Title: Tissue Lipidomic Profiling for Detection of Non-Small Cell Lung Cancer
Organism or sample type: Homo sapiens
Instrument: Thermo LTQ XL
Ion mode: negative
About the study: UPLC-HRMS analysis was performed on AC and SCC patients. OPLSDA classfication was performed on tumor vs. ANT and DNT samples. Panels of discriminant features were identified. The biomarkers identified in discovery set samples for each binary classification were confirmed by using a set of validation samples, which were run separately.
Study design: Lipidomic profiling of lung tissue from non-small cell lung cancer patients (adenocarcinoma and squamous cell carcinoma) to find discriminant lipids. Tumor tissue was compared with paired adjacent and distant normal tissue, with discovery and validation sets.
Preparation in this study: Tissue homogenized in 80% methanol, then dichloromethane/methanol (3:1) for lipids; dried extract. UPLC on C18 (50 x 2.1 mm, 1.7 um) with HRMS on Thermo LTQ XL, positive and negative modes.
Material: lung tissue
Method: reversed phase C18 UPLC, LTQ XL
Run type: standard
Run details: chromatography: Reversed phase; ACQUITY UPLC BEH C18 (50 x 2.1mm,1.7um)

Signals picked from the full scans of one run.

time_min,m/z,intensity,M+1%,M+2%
11.21,173.071,2.2e4,-,-
11.23,252.052,4.7e4,-,-
11.23,112.998,4.5e4,-,-
11.23,103.039,3.3e4,-,-
11.25,305.050,5.0e4,-,-
11.25,178.025,3.8e4,-,-
11.25,215.993,3.1e4,-,-
11.25,117.044,2.9e4,-,-
11.26,358.952,3.6e4,-,-
11.26,271.074,3.5e4,-,-
11.26,261.053,3.0e4,-,-
11.26,789.549,2.7e4,-,-
11.26,172.998,2.5e4,-,-
11.26,160.039,2.3e4,-,-
11.28,145.014,4.3e4,-,-
11.28,230.057,4.0e4,-,-
11.30,154.941,4.6e4,-,-
11.30,343.066,3.7e4,-,-
11.30,296.050,2.9e4,-,-
11.30,175.014,2.7e4,-,-
11.30,266.068,2.3e4,-,-
11.32,142.023,3.7e4,-,-
11.32,179.045,3.2e4,-,-
11.32,223.026,3.1e4,-,-
11.32,176.034,3.1e4,-,-
11.32,193.035,2.9e4,-,-
11.32,168.030,2.8e4,-,-
11.32,110.043,2.1e4,-,-
11.34,187.941,5.1e4,-,-
11.34,144.922,2.4e4,-,-
11.36,190.025,4.0e4,-,-
11.38,177.018,3.7e4,-,-
11.38,163.039,2.4e4,-,-
11.40,127.014,3.5e4,-,-
11.40,140.034,3.5e4,-,-
11.40,153.018,3.0e4,-,-
11.40,157.871,2.4e4,-,-
11.40,323.060,2.3e4,-,-
11.42,355.029,3.7e4,-,-
11.42,275.069,3.6e4,-,-
11.42,301.018,3.5e4,-,-
11.42,285.207,2.5e4,-,-
11.42,274.960,2.4e4,-,-
11.44,169.040,4.0e4,-,-
11.44,135.038,3.1e4,-,-
11.44,249.042,3.0e4,-,-
11.44,210.050,2.9e4,-,-
11.44,233.057,2.4e4,-,-
11.46,117.044,3.7e4,-,-
11.46,125.899,3.3e4,-,-
11.48,142.023,3.9e4,-,-
11.48,158.054,3.2e4,-,-
11.48,316.948,2.8e4,-,-
11.48,226.016,2.8e4,-,-
11.48,471.983,2.8e4,-,-
11.50,298.056,3.5e4,-,-
11.50,226.062,3.0e4,-,-
11.50,209.017,2.8e4,-,-
11.50,203.045,2.6e4,-,-
11.50,380.714,2.5e4,-,-
11.52,445.073,5.1e4,-,-
11.52,253.073,3.4e4,-,-
11.52,169.023,3.2e4,-,-
11.52,229.036,3.2e4,-,-
11.52,455.069,2.7e4,-,-
11.54,168.066,3.6e4,-,-
11.54,214.025,3.4e4,-,-
11.54,156.019,2.9e4,-,-
11.54,276.089,2.8e4,-,-
11.56,255.233,3.6e4,-,-
11.56,112.003,3.4e4,-,-
11.56,134.023,3.0e4,-,-
11.56,196.044,2.8e4,-,-
11.56,176.825,2.7e4,-,-
11.56,283.264,2.2e4,-,-
11.58,218.906,4.0e4,-,-
11.58,111.007,3.5e4,-,-
11.58,202.025,3.5e4,-,-
11.58,205.918,3.3e4,-,-
11.58,103.039,3.3e4,-,-
11.58,199.849,3.1e4,-,-
11.58,369.121,2.9e4,-,-
11.58,139.039,2.6e4,-,-
11.60,210.883,5.1e4,-,-
11.60,281.842,2.7e4,-,-
11.62,200.082,4.1e4,-,-
11.62,311.169,3.6e4,-,-
11.62,295.047,2.8e4,-,-
11.62,160.039,2.4e4,-,-
11.64,108.027,3.6e4,-,-
11.64,192.041,3.4e4,-,-
11.64,252.023,3.1e4,-,-
11.64,358.952,2.9e4,-,-
11.66,271.074,4.1e4,-,-
11.66,136.003,3.2e4,-,-
11.66,164.064,2.8e4,-,-
11.68,151.039,3.9e4,-,-
11.68,242.057,3.6e4,-,-
11.68,219.067,3.5e4,-,-
11.68,172.097,3.3e4,-,-
